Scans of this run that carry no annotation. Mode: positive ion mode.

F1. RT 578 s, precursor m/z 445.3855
Dominant [over 30%] at m/z 165.0912, 205.1221.
Intermediate [10 to 30%] at m/z 149.0950, 163.1123, 166.0928, 177.0912, 191.1080, 203.1074, 219.1373.
Minor [up to 10%] at m/z 137.0952, 151.0751, 173.0981, 175.1100, 176.0822, 179.1061, 187.1131, 189.0921, 189.1266, 203.1438, 206.1288, 217.1205, 231.1393.

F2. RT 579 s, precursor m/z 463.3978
Dominant [over 30%] at m/z 165.0905.
Intermediate [10 to 30%] at m/z 149.0950, 166.0939, 177.0909, 191.1054, 203.1057, 205.1223, 427.3575.
Minor [up to 10%] at m/z 137.0946, 163.1125, 175.1123, 179.1065, 189.0907, 189.1278, 201.1278, 203.1446, 204.1138, 206.1263, 217.1232, 219.1378, 231.1391, 233.1521.

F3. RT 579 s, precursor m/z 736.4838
Dominant [over 30%] at m/z 162.0206, 165.0907, 179.0482, 308.0923.
Intermediate [10 to 30%] at m/z 233.0593, 309.0955.
Minor [up to 10%] at m/z 130.0508, 161.1296, 166.0937, 180.0505, 181.0487, 184.0732, 185.0773, 205.1272, 215.0486, 234.0583, 245.0643, 291.0661, 310.0912, 429.3723, 485.3600, 605.3982.

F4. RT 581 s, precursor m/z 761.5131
Dominant [over 30%] at m/z 184.0731.
Intermediate [10 to 30%] at m/z 219.1734, 307.2261.
Minor [up to 10%] at m/z 124.9977, 133.0999, 135.1143, 185.0775, 220.1780, 275.2025, 308.2284, 309.2385, 349.2348, 485.3663, 581.4202, 582.4214, 583.4256, 758.5650, 759.5797.

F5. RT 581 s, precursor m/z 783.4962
Dominant [over 30%] at m/z 184.0722.
Intermediate [10 to 30%] at m/z 315.1917, 491.2619.
Minor [up to 10%] at m/z 86.0972, 109.0998, 146.9773, 185.0446, 185.0753, 203.1837, 213.1627, 273.1806, 355.2650, 485.3614, 492.2649, 505.2339, 507.2548, 519.2970, 520.2829, 533.2714, 575.5143, 780.5131, 781.5513.

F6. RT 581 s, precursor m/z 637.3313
Dominant [over 30%] at m/z 337.0250, 393.0873, 525.1792, 581.2422.
Intermediate [10 to 30%] at m/z 147.1163, 469.1161, 526.1869, 552.2733, 582.2418.
Minor [up to 10%] at m/z 133.0988, 239.0460, 338.0269, 394.0833, 493.2618, 525.1202, 527.1871, 537.2465, 551.2789, 553.2787, 579.2639, 583.2457, 621.2790.

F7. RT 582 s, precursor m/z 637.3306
Dominant [over 30%] at m/z 337.0242, 393.0866, 525.1812, 581.2412, 582.2472.
Intermediate [10 to 30%] at m/z 147.1167, 469.1178, 526.1832, 552.2734.
Minor [up to 10%] at m/z 148.1200, 189.1647, 239.0475, 295.1093, 338.0269, 394.0876, 470.1170, 527.1848, 551.2631, 553.2784, 579.2632, 583.2493, 607.2478.

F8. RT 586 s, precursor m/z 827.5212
Dominant [over 30%] at m/z 331.1828, 519.2968, 520.2896, 549.2753, 566.5654.
Intermediate [10 to 30%] at m/z 138.0544, 143.0810, 158.9940, 173.0049, 196.0781, 267.1577, 279.2213, 305.9760, 313.2739, 335.2531, 357.2778, 438.6658, 487.4115, 536.3787, 550.2932, 610.5798, 825.4742.

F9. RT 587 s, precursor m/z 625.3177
Dominant [over 30%] at m/z 622.0290, 623.0319.
Intermediate [10 to 30%] at m/z 540.0066.
Minor [up to 10%] at m/z 331.9534, 351.9600, 393.9688, 413.9798, 415.9725, 455.9887, 457.9852, 475.9953, 477.9898, 531.2402, 541.0114, 549.2480, 550.2499, 558.0164, 559.2341, 560.2408, 591.2584, 592.2632, 623.2855.

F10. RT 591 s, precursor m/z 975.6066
Dominant [over 30%] at m/z 681.3523, 697.3328.

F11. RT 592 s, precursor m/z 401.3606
Dominant [over 30%] at m/z 137.0591, 177.0906.
Intermediate [10 to 30%] at m/z 115.9630, 163.0745, 191.1056.
Minor [up to 10%] at m/z 116.9702, 117.9594, 133.9742, 135.9696, 138.0625, 149.0588, 149.0948, 151.0723, 173.0977, 178.0892, 184.0758, 247.9352, 265.9445, 329.9591, 331.9558, 337.2082, 353.9604.

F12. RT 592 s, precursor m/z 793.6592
Dominant [over 30%] at m/z 250.1772.
Intermediate [10 to 30%] at m/z 184.0767, 206.1479, 222.1783, 236.1628, 266.1688.
Minor [up to 10%] at m/z 105.0676, 150.0888, 166.0852, 166.1102, 178.1215, 185.0761, 220.1670, 251.1786, 335.2603, 409.2204, 409.3182, 667.4386, 790.5819.

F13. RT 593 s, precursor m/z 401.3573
Dominant [over 30%] at m/z 137.0593, 177.0908.
Intermediate [10 to 30%] at m/z 163.0748, 191.1069.
Minor [up to 10%] at m/z 109.0635, 121.0641, 133.9733, 135.0790, 138.0631, 139.0661, 149.0965, 151.0745, 159.0804, 178.0966, 192.1069.

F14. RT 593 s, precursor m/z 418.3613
Dominant [over 30%] at m/z 137.0594, 177.0912, 400.3328.
Intermediate [10 to 30%] at m/z 136.0503, 138.0665, 150.0700, 401.3363.
Minor [up to 10%] at m/z 123.1185, 149.0570, 149.0956, 151.0714, 161.0589, 163.0761, 175.0773, 178.0900, 189.0886, 191.1051, 217.1222, 262.1906, 313.2087, 331.2168, 402.3428.

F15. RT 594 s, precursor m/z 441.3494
Dominant [over 30%] at m/z 158.0341, 305.2798.
Intermediate [10 to 30%] at m/z 159.0320, 160.0467, 199.0753, 306.2845.
Minor [up to 10%] at m/z 137.0557, 161.0533, 176.0423, 188.1272, 203.0981, 211.8795, 217.1944, 293.2473, 422.3253.

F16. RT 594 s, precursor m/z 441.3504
Dominant [over 30%] at m/z 158.0330, 305.2831.
Intermediate [10 to 30%] at m/z 159.0367, 199.0703, 306.2774.
Minor [up to 10%] at m/z 133.1004, 147.1214, 160.0463, 163.1128, 176.0437, 177.1026, 193.0003, 197.0485, 198.0597, 200.0793, 210.0660, 213.0782, 353.2476, 381.1443, 423.3255, 425.3047, 439.2146.

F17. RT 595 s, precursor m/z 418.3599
Dominant [over 30%] at m/z 137.0591, 138.0664, 177.0905, 400.3333.
Intermediate [10 to 30%] at m/z 136.0515, 150.0667, 175.0745, 178.0951, 191.1078, 401.3382.
Minor [up to 10%] at m/z 109.1000, 123.1169, 137.1303, 149.0606, 151.0740, 153.0547, 161.0570, 163.0748, 179.1779, 189.0927, 192.1126, 217.1198.

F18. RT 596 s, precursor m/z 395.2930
Dominant [over 30%] at m/z 174.9893, 176.9868, 189.0062, 203.0220.
Intermediate [10 to 30%] at m/z 116.9719, 130.9996, 143.0000, 145.0162, 148.9639, 157.0155, 158.9929, 161.0111, 170.9953, 172.9902, 173.0107, 181.0503, 185.0109, 187.0027, 191.0039, 195.0656, 198.9993, 199.0263.

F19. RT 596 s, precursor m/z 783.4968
Dominant [over 30%] at m/z 184.0728.
Intermediate [10 to 30%] at m/z 505.2413, 519.2925.
Minor [up to 10%] at m/z 124.9995, 146.9826, 185.0433, 185.0788, 287.1609, 440.3299, 441.3261, 491.2639, 506.2448, 507.2542, 520.2968, 521.2979, 575.5083, 576.4990, 597.4915, 621.4114, 721.4816, 780.5597, 781.4330.

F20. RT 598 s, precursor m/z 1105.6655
Dominant [over 30%] at m/z 485.3599, 643.2503, 644.2560.
Intermediate [10 to 30%] at m/z 486.3633.
Minor [up to 10%] at m/z 482.3287, 483.3271, 483.3774, 484.3606, 485.2244, 487.3617, 644.1718, 645.2441.

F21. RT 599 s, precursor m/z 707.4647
Dominant [over 30%] at m/z 184.0730.
Intermediate [10 to 30%] at m/z 185.0771, 193.1205, 211.1323, 335.2584.
Minor [up to 10%] at m/z 135.1182, 147.1196, 157.1003, 175.1130, 186.0777, 194.1271, 227.1310, 243.2212, 261.2174, 267.1623, 285.1731, 336.2598, 429.2210, 545.3807, 546.3906, 593.4493, 689.4384.

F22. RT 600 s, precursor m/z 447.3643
Dominant [over 30%] at m/z 151.0748, 165.0894, 191.1063.
Intermediate [10 to 30%] at m/z 149.0978, 150.0660, 192.1097, 205.1218, 428.3190.
Minor [up to 10%] at m/z 149.0753, 151.0540, 151.9818, 152.0510, 163.1125, 164.0871, 166.0952, 175.1127, 177.0912, 189.1280, 190.9944, 203.1337, 219.1358, 231.1326.

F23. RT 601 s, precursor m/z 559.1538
Dominant [over 30%] at m/z 223.0693, 224.0631, 225.0429, 226.0464, 227.0351, 285.0093, 299.0614, 300.0648, 301.0604, 305.0225, 355.0658, 356.0695, 357.0708.

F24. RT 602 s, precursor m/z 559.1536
Dominant [over 30%] at m/z 223.0636, 224.0630, 225.0458, 226.0408, 227.0424, 285.0104, 286.0146, 287.0062, 299.0591, 300.0591, 301.0573, 302.0599, 355.0725, 356.0752, 357.0681.
Intermediate [10 to 30%] at m/z 167.0526, 268.9911, 288.0084, 303.0653, 306.0180, 358.0638, 541.1180.

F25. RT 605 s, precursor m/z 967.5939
Dominant [over 30%] at m/z 559.0319, 659.3531, 711.2656, 711.3315, 827.5068.

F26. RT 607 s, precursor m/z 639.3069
Dominant [over 30%] at m/z 565.2440, 566.2486.
Intermediate [10 to 30%] at m/z 465.2300, 480.2529, 567.2465, 580.2686, 581.2670.
Minor [up to 10%] at m/z 421.2358, 466.2230, 467.2355, 479.2437, 481.2538, 492.2171, 503.2426, 521.2563, 537.2592, 547.2399, 565.1462, 568.2523, 579.2670, 607.2570, 608.2535.

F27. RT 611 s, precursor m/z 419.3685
Dominant [over 30%] at m/z 137.0586, 177.0911, 191.1067.
Intermediate [10 to 30%] at m/z 138.0625, 163.0753.
Minor [up to 10%] at m/z 109.0612, 121.0651, 135.0790, 136.0519, 149.0983, 159.0797, 161.1294, 164.0778, 176.0808, 178.0925, 192.1059, 205.1284, 255.2133, 256.2130, 273.2237, 274.2265, 400.3327.

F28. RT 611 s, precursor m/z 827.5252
Dominant [over 30%] at m/z 305.9828, 331.1886, 519.2927, 549.2693.
Intermediate [10 to 30%] at m/z 519.2413, 520.2886, 521.3008, 571.4728, 665.4427, 809.4657.
Minor [up to 10%] at m/z 95.0844, 184.0781, 186.0798, 313.1903, 335.2582, 550.2708, 567.4244, 731.4370, 810.5091, 824.5159, 824.5732, 825.4874.

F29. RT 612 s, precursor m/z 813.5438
Dominant [over 30%] at m/z 184.0737, 519.2917, 535.2917.
Intermediate [10 to 30%] at m/z 520.2966, 536.2889.
Minor [up to 10%] at m/z 173.0209, 185.0745, 203.0552, 243.0789, 261.2289, 317.2114, 335.2525, 335.2853, 337.1689, 517.2770, 520.2162, 521.2969, 684.4885, 795.4904, 811.4136, 811.4793, 811.5901.

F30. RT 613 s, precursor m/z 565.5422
Dominant [over 30%] at m/z 135.1159, 247.2442, 265.2526.
Intermediate [10 to 30%] at m/z 97.1012, 109.0998, 111.0812, 111.1144, 121.0997, 123.1150, 139.1110, 149.1319, 153.1281, 163.1467, 165.1655, 167.1467, 177.1652, 181.1548, 191.1778, 209.1891, 248.2435, 266.2581, 529.4999.

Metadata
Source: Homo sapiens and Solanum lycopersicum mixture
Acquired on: maXis
Serum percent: 0
Material: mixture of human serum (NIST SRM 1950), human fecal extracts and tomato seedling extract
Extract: 70/30 methanol/water, SPE Oasis HLB
Study: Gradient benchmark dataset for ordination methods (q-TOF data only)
